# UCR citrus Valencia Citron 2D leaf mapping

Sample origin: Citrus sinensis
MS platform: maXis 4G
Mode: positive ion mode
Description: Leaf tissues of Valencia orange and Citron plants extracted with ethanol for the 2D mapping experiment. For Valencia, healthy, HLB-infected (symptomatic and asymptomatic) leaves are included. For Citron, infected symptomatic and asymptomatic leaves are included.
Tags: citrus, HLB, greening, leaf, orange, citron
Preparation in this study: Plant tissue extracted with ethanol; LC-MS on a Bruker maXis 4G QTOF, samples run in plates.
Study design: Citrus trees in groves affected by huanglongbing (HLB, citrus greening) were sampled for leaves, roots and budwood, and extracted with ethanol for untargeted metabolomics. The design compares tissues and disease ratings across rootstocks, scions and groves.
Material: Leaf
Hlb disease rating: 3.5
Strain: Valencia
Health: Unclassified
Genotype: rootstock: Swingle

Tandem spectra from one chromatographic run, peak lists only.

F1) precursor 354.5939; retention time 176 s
343.0857 <14>, 334.0810 <24>, 333.0727 <29>, 315.1275 <17>, 306.0533 <12>, 303.0813 <34>, 302.0754 <21>, 301.0734 <100>, 301.0349 <16>, 301.0081 <13>, 286.0487 <47>, 237.0224 <15>, 219.0205 <12>, 200.9995 <16>

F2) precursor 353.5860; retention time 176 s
334.1678 <17>, 333.0677 <20>, 301.0698 <100>, 301.0381 <17>, 286.0435 <47>, 258.0531 <31>, 219.0188 <32>, 210.1049 <16>, 203.0170 <20>, 189.0064 <17>, 177.0043 <16>, 143.0056 <19>, 133.0597 <23>, 129.0546 <15>

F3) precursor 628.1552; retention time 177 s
628.1533 <44>, 609.1797 <19>, 463.1213 <17>, 393.0486 <20>, 376.0377 <6>, 375.0394 <17>, 357.0292 <10>, 331.0944 <6>, 303.0849 <12>, 302.0750 <11>, 301.0713 <100>, 286.0459 <17>, 219.1008 <7>, 129.0528 <7>

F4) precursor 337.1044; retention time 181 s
337.1058 <100>, 307.9364 <5>, 296.9338 <5>, 295.9431 <4>, 295.0767 <7>, 294.9225 <4>, 291.9793 <4>, 290.9860 <4>, 276.9095 <5>, 229.1356 <4>, 207.0635 <6>, 177.0554 <13>, 153.0715 <5>, 133.0722 <5>

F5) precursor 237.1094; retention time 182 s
237.1106 <100>, 233.9283 <8>, 219.0678 <8>, 214.9355 <8>, 149.8949 <13>, 123.0411 <18>, 106.0336 <10>

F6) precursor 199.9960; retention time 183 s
199.9969 <100>, 194.9934 <7>, 185.0440 <8>, 180.9184 <7>, 177.0279 <14>, 176.9687 <9>, 176.9566 <7>, 176.0349 <21>, 176.0154 <24>, 158.0005 <24>, 133.1015 <8>, 124.9982 <18>, 114.9424 <10>, 84.9588 <6>

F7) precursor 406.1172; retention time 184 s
385.1093 <6>, 384.1066 <13>, 383.1048 <25>, 315.1116 <16>, 298.1089 <12>, 297.1014 <100>, 289.1386 <4>, 287.1191 <5>, 279.0894 <32>, 271.1138 <7>, 269.1134 <4>, 261.0775 <7>, 253.1070 <10>, 251.0953 <5>

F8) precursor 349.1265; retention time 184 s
349.1274 <100>, 343.1571 <8>, 340.0579 <14>, 332.1077 <10>, 331.0650 <12>, 317.0664 <14>, 309.2772 <8>, 272.0399 <8>, 253.9199 <8>, 245.1205 <9>, 210.0871 <8>, 182.0856 <10>, 177.0088 <10>, 119.0448 <8>

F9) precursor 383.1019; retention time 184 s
379.1031 <11>, 370.0804 <13>, 361.0574 <21>, 338.1148 <12>, 321.1187 <13>, 313.1406 <17>, 297.0992 <100>, 280.1100 <19>, 279.0978 <13>, 277.1334 <13>, 272.7951 <16>, 223.0275 <11>, 209.0766 <11>, 85.0271 <15>

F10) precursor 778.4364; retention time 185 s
778.4349 <100>, 775.2814 <4>, 750.4499 <4>, 734.4412 <4>, 624.2064 <5>, 579.2989 <5>, 509.1436 <5>, 505.8163 <4>, 471.8031 <4>, 379.1966 <4>, 237.1322 <5>, 223.9208 <4>, 208.0746 <5>, 175.0377 <4>

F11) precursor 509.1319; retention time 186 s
509.1344 <100>, 503.0889 <11>, 395.0670 <31>, 377.0541 <25>, 369.1256 <16>, 359.0385 <10>, 351.1099 <10>, 345.0247 <11>, 207.0629 <69>, 177.0510 <10>, 177.0060 <11>, 175.0374 <46>, 153.0184 <11>, 147.0450 <21>

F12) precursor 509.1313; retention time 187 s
509.1295 <26>, 495.1819 <15>, 494.1741 <100>, 436.0796 <10>, 395.0518 <15>, 377.0555 <10>, 350.1318 <12>, 324.1779 <8>, 289.1198 <9>, 207.0647 <40>, 191.0790 <18>, 177.0522 <10>, 160.9812 <10>, 145.0307 <9>

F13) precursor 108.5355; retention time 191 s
99.0060 <21>, 96.0097 <27>, 87.0039 <100>, 86.0058 <21>

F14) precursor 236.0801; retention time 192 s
221.0282 <39>, 211.9588 <16>, 204.0252 <29>, 203.0241 <17>, 185.0112 <25>, 158.9946 <20>, 150.0998 <26>, 149.0955 <100>, 143.0022 <22>, 133.0811 <18>, 122.1040 <20>, 121.1043 <40>, 107.0870 <17>, 105.0713 <19>

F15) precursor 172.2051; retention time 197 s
172.2040 <100>, 168.0272 <14>, 165.9977 <8>, 150.0146 <57>, 149.9378 <9>, 149.0211 <13>, 148.0425 <4>, 148.0171 <34>, 132.0026 <13>, 131.9284 <13>, 130.0076 <36>, 85.9619 <4>

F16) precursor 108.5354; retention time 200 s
105.0110 <8>, 99.0153 <9>, 96.0067 <46>, 95.0313 <16>, 89.0067 <7>, 87.0042 <100>, 78.0014 <9>

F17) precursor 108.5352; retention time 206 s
105.0121 <100>, 104.0368 <29>, 96.0063 <47>, 87.0049 <38>, 85.9448 <45>

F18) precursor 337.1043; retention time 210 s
337.1024 <100>, 323.9369 <5>, 318.9425 <6>, 317.9361 <4>, 314.9205 <5>, 294.9121 <12>, 285.0738 <5>, 269.0762 <7>, 252.1873 <4>, 248.9402 <5>, 197.0547 <4>, 166.0847 <4>, 128.1045 <5>, 119.0434 <4>

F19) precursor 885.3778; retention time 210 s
885.3781 <100>, 869.3453 <7>, 798.3605 <5>, 605.2188 <7>, 385.1769 <12>, 330.1425 <22>, 276.0990 <7>, 261.1256 <6>, 260.1021 <16>, 207.0681 <6>, 185.0934 <16>, 182.0807 <6>, 157.0988 <12>, 146.0585 <8>

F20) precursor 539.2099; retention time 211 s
539.2063 <100>, 507.4978 <10>, 498.4955 <5>, 454.1774 <23>, 453.1719 <83>, 453.1196 <4>, 437.1483 <4>, 435.1636 <14>, 393.1463 <3>, 367.1027 <6>, 308.0876 <4>, 215.1049 <4>, 177.0549 <5>, 145.1017 <4>

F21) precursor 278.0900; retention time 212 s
278.0920 <49>, 269.0839 <21>, 263.0409 <15>, 244.0762 <27>, 235.0738 <100>, 234.9522 <14>, 226.0669 <28>, 221.0326 <24>, 203.0210 <19>, 183.0720 <12>, 177.0089 <14>, 172.0538 <23>, 163.0490 <20>, 161.1292 <17>

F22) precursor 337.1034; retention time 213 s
337.1028 <100>, 330.9394 <6>, 330.8439 <7>, 330.1027 <7>, 317.9350 <11>, 314.9208 <6>, 314.8878 <7>, 300.1360 <6>, 299.1039 <6>, 296.8965 <6>, 269.0934 <9>, 249.9089 <8>, 205.0707 <10>, 166.9662 <6>

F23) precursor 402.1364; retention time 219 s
353.1638 <23>, 351.0802 <24>, 350.1073 <73>, 341.1122 <36>, 307.0925 <35>, 298.0887 <53>, 289.0865 <29>, 278.0855 <28>, 269.0873 <100>, 226.0681 <24>, 181.0467 <26>, 177.0461 <27>, 163.1113 <35>, 105.0315 <68>

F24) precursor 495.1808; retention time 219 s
495.1838 <100>, 450.3499 <6>, 447.1322 <7>, 431.9406 <7>, 401.1461 <7>, 392.0449 <7>, 391.1719 <27>, 359.3394 <6>, 357.8691 <7>, 235.1238 <9>, 233.1627 <8>, 194.0085 <7>, 185.0440 <15>, 177.0878 <7>

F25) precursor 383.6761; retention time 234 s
383.6775 <100>, 379.1085 <2>, 375.1800 <3>, 374.6700 <11>, 369.1668 <2>, 368.6787 <6>, 361.1712 <3>, 354.6650 <3>, 336.4159 <2>, 332.1703 <2>, 261.0896 <2>, 251.0473 <2>, 208.0881 <2>, 193.0455 <3>

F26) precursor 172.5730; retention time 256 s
152.0584 <17>, 150.0135 <100>, 131.9948 <8>, 130.0069 <7>, 125.9755 <6>, 122.0168 <12>

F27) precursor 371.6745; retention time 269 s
371.6781 <100>, 362.6667 <11>, 358.1268 <5>, 349.6643 <12>, 336.1609 <5>, 331.9312 <6>, 327.1601 <13>, 317.1249 <5>, 290.1507 <5>, 288.8936 <5>, 245.0496 <5>, 222.0809 <5>, 207.0902 <5>, 178.9896 <6>

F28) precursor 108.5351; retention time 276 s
106.0968 <33>, 95.0119 <74>, 77.9978 <100>

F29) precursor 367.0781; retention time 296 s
367.0774 <100>, 365.1325 <10>, 365.0975 <9>, 357.1544 <6>, 344.8831 <6>, 333.0694 <5>, 329.8970 <5>, 329.1220 <5>, 315.1241 <5>, 281.9268 <7>, 251.9218 <7>, 248.0326 <5>, 211.9615 <6>, 190.2132 <7>

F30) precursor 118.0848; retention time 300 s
118.0859 <100>, 106.0228 <9>, 104.0384 <9>, 100.1104 <5>, 99.9490 <6>

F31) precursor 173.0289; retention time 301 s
156.9560 <8>, 150.0136 <100>, 149.9363 <4>, 149.0251 <18>, 148.9794 <8>, 132.0049 <12>, 131.9214 <7>, 125.9847 <6>, 122.0175 <6>, 105.0674 <7>

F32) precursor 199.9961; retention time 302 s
199.9937 <100>, 194.9899 <24>, 194.0489 <9>, 194.0274 <8>, 185.0461 <9>, 181.9875 <17>, 178.0290 <7>, 176.9800 <50>, 176.0121 <24>, 175.9745 <25>, 158.0023 <23>, 157.9618 <21>, 155.9597 <9>, 117.9571 <13>

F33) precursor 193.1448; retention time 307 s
187.0579 <16>, 178.0595 <12>, 176.9809 <12>, 174.0516 <13>, 170.0442 <21>, 161.0252 <12>, 147.0314 <13>, 138.1270 <17>, 135.0448 <19>, 133.0734 <14>, 84.0732 <11>, 83.0730 <100>, 82.0649 <18>, 82.0395 <11>

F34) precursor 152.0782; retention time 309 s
152.0765 <100>, 150.0743 <27>, 146.0297 <55>, 141.0443 <29>, 138.0681 <58>, 133.0615 <39>, 129.0638 <26>, 128.0201 <27>, 123.0244 <27>, 121.0639 <32>, 120.1256 <33>, 110.0501 <25>, 110.0102 <26>, 95.0333 <25>

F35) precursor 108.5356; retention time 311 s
99.0144 <21>, 96.0098 <48>, 95.9953 <21>, 95.0057 <35>, 90.9005 <22>, 89.0613 <24>, 87.0030 <100>

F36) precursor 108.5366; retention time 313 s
106.0336 <100>, 100.1003 <31>, 98.0145 <86>, 96.0075 <86>, 87.0054 <97>

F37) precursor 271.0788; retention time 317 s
267.9460 <36>, 262.0628 <34>, 253.0587 <33>, 252.0579 <100>, 251.0380 <59>, 245.0543 <49>, 244.0273 <33>, 243.0479 <33>, 241.0512 <33>, 233.0368 <92>, 203.0593 <30>, 198.0332 <48>, 186.0151 <42>, 159.0818 <31>

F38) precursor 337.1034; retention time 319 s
337.1071 <100>, 314.9198 <8>, 312.9248 <13>, 309.9910 <7>, 308.9111 <13>, 299.8988 <8>, 294.9293 <7>, 293.9402 <10>, 271.0945 <10>, 271.0591 <8>, 254.8724 <7>, 243.0961 <13>, 158.0749 <6>, 98.9688 <7>

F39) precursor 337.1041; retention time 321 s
337.1060 <100>, 322.8912 <9>, 315.9095 <6>, 314.0621 <5>, 308.9153 <14>, 299.9131 <7>, 294.9170 <11>, 291.8988 <7>, 291.8574 <6>, 287.0540 <5>, 269.0929 <8>, 214.0844 <8>, 195.0569 <7>, 130.1308 <8>

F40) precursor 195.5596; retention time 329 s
193.0551 <41>, 193.0178 <8>, 192.9871 <13>, 182.0509 <37>, 179.0465 <47>, 174.9738 <15>, 173.0460 <16>, 170.0416 <100>, 164.1666 <8>, 162.0405 <10>, 161.1797 <11>, 161.0350 <83>, 152.0313 <16>, 128.0621 <10>

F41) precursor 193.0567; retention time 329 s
185.0718 <19>, 184.0555 <33>, 182.0427 <22>, 181.0607 <13>, 179.0492 <63>, 175.0391 <12>, 173.0487 <13>, 170.0398 <80>, 161.0347 <100>, 152.0298 <42>, 147.0188 <16>, 135.0417 <30>, 133.0396 <30>, 129.0670 <20>

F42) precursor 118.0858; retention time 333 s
118.1220 <15>, 118.0857 <100>, 117.9290 <6>, 117.0974 <11>

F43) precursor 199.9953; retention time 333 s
199.9979 <100>, 194.9915 <34>, 194.0492 <12>, 178.9998 <12>, 176.9777 <19>, 176.0135 <10>, 175.9721 <19>, 168.0442 <11>, 163.0487 <14>, 157.9932 <12>, 157.9611 <13>, 155.0052 <11>, 123.0807 <10>, 106.9894 <34>

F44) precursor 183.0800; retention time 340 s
183.0782 <100>, 179.9866 <6>, 159.9653 <26>, 159.9427 <7>, 143.9769 <6>, 141.9579 <14>, 133.9819 <7>, 132.0042 <6>, 124.0435 <7>, 113.9622 <20>, 105.0342 <75>, 97.9954 <7>, 96.9727 <5>, 95.0446 <7>

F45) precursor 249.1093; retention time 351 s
249.1080 <100>, 243.0546 <10>, 233.1226 <9>, 221.9183 <8>, 202.9506 <6>, 193.0448 <7>, 185.0385 <7>, 184.9686 <8>, 180.0206 <13>, 175.0883 <8>

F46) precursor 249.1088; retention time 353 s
249.1095 <100>, 247.1234 <9>, 236.0652 <14>, 231.0591 <9>, 229.9843 <8>, 225.9483 <10>, 223.9499 <10>, 220.0277 <10>, 215.9833 <11>, 214.9518 <13>, 210.8723 <10>, 205.9728 <14>, 192.1388 <10>, 162.9694 <10>

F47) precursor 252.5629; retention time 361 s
250.0584 <17>, 241.2359 <15>, 241.0525 <15>, 239.9373 <21>, 234.9504 <23>, 232.9308 <24>, 232.1839 <16>, 226.0314 <100>, 211.2389 <17>, 209.9521 <18>, 201.9537 <20>, 193.9534 <18>, 187.0192 <15>, 174.0229 <15>

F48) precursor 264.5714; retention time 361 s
263.0566 <44>, 262.0621 <49>, 250.0606 <50>, 244.0448 <98>, 241.1274 <38>, 241.0543 <67>, 236.0359 <49>, 235.0384 <59>, 232.0557 <40>, 226.0322 <100>, 217.0231 <58>, 214.0753 <38>, 196.0036 <39>, 188.9705 <66>

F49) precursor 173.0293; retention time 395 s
170.9718 <11>, 167.0198 <7>, 162.0067 <16>, 150.0126 <100>, 149.9845 <12>, 132.0055 <14>, 130.0626 <7>, 115.0779 <8>, 84.9590 <9>

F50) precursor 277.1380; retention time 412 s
277.1381 <100>, 252.9570 <4>, 251.0409 <3>, 234.9537 <6>, 229.9969 <3>, 198.9576 <3>, 177.0057 <6>, 158.9950 <5>, 156.0373 <21>, 149.0114 <3>, 135.0855 <2>, 131.0029 <7>, 112.9896 <3>, 109.0935 <3>

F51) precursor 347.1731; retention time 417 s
347.1739 <100>, 345.2219 <13>, 331.9617 <13>, 317.3722 <11>, 314.0999 <10>, 301.1884 <11>, 290.9020 <12>, 263.9331 <10>, 261.0268 <10>, 239.0284 <12>, 190.0082 <11>, 176.0332 <12>, 156.0365 <18>, 149.0116 <14>

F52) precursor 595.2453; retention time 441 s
595.2444 <100>, 563.5361 <20>, 545.4051 <18>, 434.3372 <14>, 422.3395 <16>, 337.1016 <20>, 326.2492 <19>, 302.9966 <15>, 300.9855 <24>, 282.9767 <22>, 278.9860 <14>, 257.0175 <17>, 219.0111 <18>, 161.1215 <13>

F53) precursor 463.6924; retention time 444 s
463.6913 <100>, 402.1707 <17>, 383.1625 <12>, 330.9077 <13>, 324.1104 <14>, 285.0931 <14>, 273.1028 <19>, 252.1007 <32>, 250.9362 <13>, 237.0821 <11>, 180.0711 <13>, 177.0308 <17>, 130.0484 <52>, 84.0427 <34>

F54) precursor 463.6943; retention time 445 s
463.6910 <100>, 459.2207 <10>, 431.4804 <9>, 426.6778 <8>, 426.2020 <16>, 426.1732 <10>, 409.0363 <8>, 383.1574 <10>, 335.2665 <19>, 324.1140 <16>, 252.0999 <8>, 177.0342 <12>, 130.0493 <44>, 84.0431 <15>

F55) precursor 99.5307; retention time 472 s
98.0281 <87>, 82.0137 <53>, 79.0004 <100>

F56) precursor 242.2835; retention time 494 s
242.2862 <100>, 230.0453 <11>, 228.0596 <12>, 219.0191 <13>, 218.0023 <12>, 213.0863 <12>, 201.0502 <11>, 189.0506 <20>, 162.0057 <17>, 158.0114 <18>, 149.0205 <13>, 115.9980 <11>, 100.9916 <13>, 84.9614 <11>

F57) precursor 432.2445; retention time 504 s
432.2426 <100>, 418.7536 <12>, 418.5143 <18>, 385.1968 <13>, 371.4288 <14>, 367.1896 <22>, 358.8727 <12>, 358.2123 <15>, 349.1739 <12>, 322.0576 <11>, 294.9074 <13>, 243.0944 <12>, 121.1092 <12>, 81.0347 <11>

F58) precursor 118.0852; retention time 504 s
118.0855 <100>, 94.9438 <4>

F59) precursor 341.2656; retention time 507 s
341.2662 <100>, 339.1114 <5>, 331.8980 <7>, 329.8967 <10>, 328.2443 <5>, 325.3823 <6>, 320.8777 <6>, 310.8972 <8>, 281.9431 <6>, 278.9178 <9>, 276.9343 <9>, 248.9266 <5>, 184.9310 <11>, 168.0325 <6>

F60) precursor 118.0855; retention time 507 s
118.1281 <7>, 118.0864 <100>, 118.0579 <6>, 117.9874 <9>, 117.9623 <5>, 117.0727 <13>

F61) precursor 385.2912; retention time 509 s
385.2952 <100>, 375.1191 <13>, 368.8781 <10>, 366.1303 <7>, 352.9423 <5>, 324.8813 <6>, 314.8874 <7>, 313.7406 <5>, 309.0726 <7>, 308.1133 <9>, 307.0649 <7>, 232.9261 <6>, 147.9964 <8>, 123.0798 <6>

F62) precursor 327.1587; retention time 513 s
327.1540 <100>, 322.9809 <12>, 298.0847 <10>, 291.0050 <10>, 286.9253 <10>, 285.1132 <25>, 260.0996 <13>, 243.0620 <15>, 241.0551 <16>, 239.0656 <14>, 238.9167 <10>, 217.0459 <11>, 203.0223 <13>, 156.0911 <11>

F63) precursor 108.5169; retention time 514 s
104.0356 <22>, 104.0167 <28>, 99.9311 <20>, 98.0127 <36>, 97.9897 <22>, 96.0127 <52>, 87.0044 <100>

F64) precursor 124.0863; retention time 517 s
124.0865 <100>, 84.9603 <11>

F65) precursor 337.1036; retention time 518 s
337.1081 <100>, 335.1973 <7>, 313.9104 <8>, 308.9080 <14>, 304.8885 <13>, 299.9121 <16>, 294.8924 <19>, 290.9125 <10>, 289.3318 <12>, 276.8994 <8>, 249.8927 <7>, 230.9309 <27>, 214.0629 <11>, 212.8450 <9>

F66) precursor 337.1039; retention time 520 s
337.1073 <100>, 333.0903 <8>, 321.3736 <9>, 317.9297 <6>, 308.8584 <6>, 301.9299 <12>, 299.9063 <11>, 296.7176 <8>, 293.8003 <6>, 290.8924 <13>, 279.9132 <10>, 277.1393 <7>, 162.0714 <8>, 115.9660 <8>

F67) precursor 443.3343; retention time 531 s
443.3375 <100>, 413.8476 <4>, 406.8949 <5>, 403.1840 <18>, 402.8650 <7>, 398.3493 <5>, 394.8773 <5>, 376.9117 <5>, 374.4071 <5>, 373.8640 <5>, 272.9231 <4>, 260.8631 <4>, 246.1179 <5>, 213.0054 <4>

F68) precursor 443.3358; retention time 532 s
443.3342 <100>, 421.1834 <9>, 403.1977 <25>, 400.8245 <8>, 398.8532 <7>, 377.9711 <6>, 361.3745 <7>, 341.8882 <7>, 332.8681 <7>, 329.1052 <8>, 314.8229 <6>, 261.1179 <6>, 230.0957 <11>, 226.9521 <9>

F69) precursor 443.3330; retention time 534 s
443.3312 <100>, 441.2125 <12>, 414.7059 <12>, 406.9334 <11>, 383.0066 <10>, 376.3393 <10>, 366.1977 <12>, 362.3439 <11>, 359.1774 <10>, 317.1989 <10>, 272.9207 <14>, 221.0371 <11>, 160.9861 <9>, 156.9783 <12>

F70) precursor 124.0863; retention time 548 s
124.0858 <100>, 116.9664 <5>

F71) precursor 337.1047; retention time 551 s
337.1043 <100>, 334.9242 <9>, 326.9142 <10>, 312.0433 <13>, 310.9038 <9>, 308.8741 <9>, 306.8961 <14>, 295.0414 <13>, 289.1922 <14>, 266.1183 <15>, 258.9778 <10>, 213.9265 <13>, 184.9971 <9>, 136.0077 <11>

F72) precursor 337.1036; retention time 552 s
337.1029 <100>, 330.0948 <23>, 313.9058 <10>, 311.8637 <10>, 308.9227 <15>, 308.9059 <13>, 303.0799 <15>, 301.8943 <14>, 295.0436 <19>, 294.9087 <18>, 284.1559 <13>, 248.1760 <9>, 245.0865 <9>, 229.0930 <10>

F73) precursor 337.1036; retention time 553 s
337.1047 <100>, 335.1671 <10>, 333.1803 <10>, 311.7329 <11>, 310.0689 <9>, 307.9018 <12>, 298.1665 <11>, 294.9055 <16>, 263.8764 <9>, 262.8282 <10>, 230.8246 <9>, 229.8652 <12>, 212.9237 <17>, 137.0224 <11>

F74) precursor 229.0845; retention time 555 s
229.0881 <100>, 213.0542 <15>, 208.0071 <8>, 204.9653 <20>, 201.0496 <7>, 192.9859 <9>, 190.0720 <8>, 186.9857 <10>, 185.0594 <19>, 181.9499 <13>, 170.0689 <10>, 163.9584 <14>, 161.0717 <9>, 159.0431 <9>

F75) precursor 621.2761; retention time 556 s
621.2714 <100>, 593.2767 <13>, 589.7763 <7>, 551.4147 <10>, 547.2375 <22>, 525.2917 <11>, 521.2468 <10>, 507.3068 <6>, 461.2374 <6>, 447.7996 <9>, 446.2014 <6>, 433.1995 <7>, 389.8484 <6>, 117.9993 <6>

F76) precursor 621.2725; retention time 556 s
621.2718 <100>, 593.2761 <7>, 577.2972 <4>, 549.2581 <4>, 548.2478 <6>, 547.2381 <8>, 521.2337 <4>, 519.2291 <4>, 506.2292 <3>, 491.2300 <4>, 475.2152 <7>, 474.2010 <6>, 461.1987 <4>, 447.2168 <3>

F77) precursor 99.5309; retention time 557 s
97.0261 <47>, 97.0096 <100>, 88.0046 <52>, 77.9991 <22>

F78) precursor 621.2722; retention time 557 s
621.2709 <100>, 594.2850 <3>, 593.2692 <3>, 549.2475 <5>, 548.2364 <4>, 547.2384 <6>, 521.2513 <5>, 519.2309 <3>, 475.2147 <3>, 461.1963 <5>, 459.2035 <3>, 434.2108 <4>, 433.2035 <7>, 432.2276 <3>

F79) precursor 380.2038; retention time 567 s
380.2047 <100>, 370.3816 <14>, 352.9568 <12>, 344.9391 <11>, 335.1974 <15>, 333.8326 <11>, 329.7085 <17>, 313.1405 <13>, 301.9211 <13>, 299.1146 <52>, 281.1125 <25>, 204.9215 <11>, 187.0401 <13>, 83.0878 <12>

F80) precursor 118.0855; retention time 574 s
118.0842 <100>, 76.9349 <5>, 75.0994 <4>

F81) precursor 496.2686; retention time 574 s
488.2704 <12>, 487.7661 <51>, 487.2671 <100>, 465.8300 <10>, 420.3391 <10>, 401.4943 <9>, 401.3342 <9>, 356.1450 <10>, 352.8806 <10>, 348.1579 <20>, 335.2020 <16>, 319.2263 <13>, 317.1855 <11>, 292.1061 <10>

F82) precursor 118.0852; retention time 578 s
118.0857 <100>, 93.9524 <5>

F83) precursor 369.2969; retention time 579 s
369.2970 <100>, 349.8694 <6>, 344.6671 <7>, 326.3431 <5>, 298.9113 <6>, 288.8907 <8>, 287.9062 <6>, 226.8702 <8>, 211.0633 <7>, 202.9507 <10>, 178.0424 <8>, 166.9301 <8>, 136.9312 <5>, 115.9609 <8>

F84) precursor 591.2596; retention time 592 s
591.2604 <100>, 589.2426 <9>, 533.2520 <4>, 532.2519 <5>, 531.2390 <6>, 488.2530 <4>, 487.2565 <7>, 475.2398 <2>, 474.2361 <3>, 473.2327 <2>, 460.2178 <2>, 459.2215 <3>, 444.2416 <3>, 430.2126 <2>

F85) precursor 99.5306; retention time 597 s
98.0049 <63>, 97.0275 <40>, 97.0081 <100>, 96.0009 <56>, 90.9482 <21>, 88.0264 <63>, 88.0031 <56>

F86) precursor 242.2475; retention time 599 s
242.2450 <100>, 238.9234 <9>, 228.8902 <6>, 202.0520 <5>, 201.9779 <8>, 199.1252 <7>, 189.0594 <6>, 178.9734 <6>, 133.9748 <7>

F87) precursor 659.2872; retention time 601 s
659.2906 <100>, 656.3870 <8>, 637.0739 <7>, 583.1611 <8>, 552.2345 <9>, 531.4280 <7>, 528.9897 <7>, 526.7776 <10>, 494.1483 <7>, 437.4925 <6>, 390.2213 <7>, 366.9711 <10>, 228.0670 <11>, 136.0603 <7>

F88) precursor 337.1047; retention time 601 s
337.1066 <100>, 335.1827 <56>, 313.0499 <8>, 311.8387 <9>, 310.8411 <8>, 306.9013 <11>, 301.1004 <8>, 279.0708 <18>, 265.0526 <12>, 261.0637 <37>, 243.0551 <8>, 241.2165 <26>, 221.0334 <19>, 112.0523 <17>

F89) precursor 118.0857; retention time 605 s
118.0855 <100>, 77.9317 <5>

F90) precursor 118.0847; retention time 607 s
118.0852 <100>, 112.9482 <6>, 109.0200 <5>, 74.9339 <3>

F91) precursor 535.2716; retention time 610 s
535.2701 <100>, 507.2846 <13>, 507.2337 <3>, 448.2256 <8>, 447.2142 <15>, 438.3323 <2>, 435.2574 <10>, 434.2451 <9>, 433.1996 <5>, 420.2359 <4>, 419.2400 <3>, 406.2105 <4>, 405.2088 <6>, 221.1313 <3>
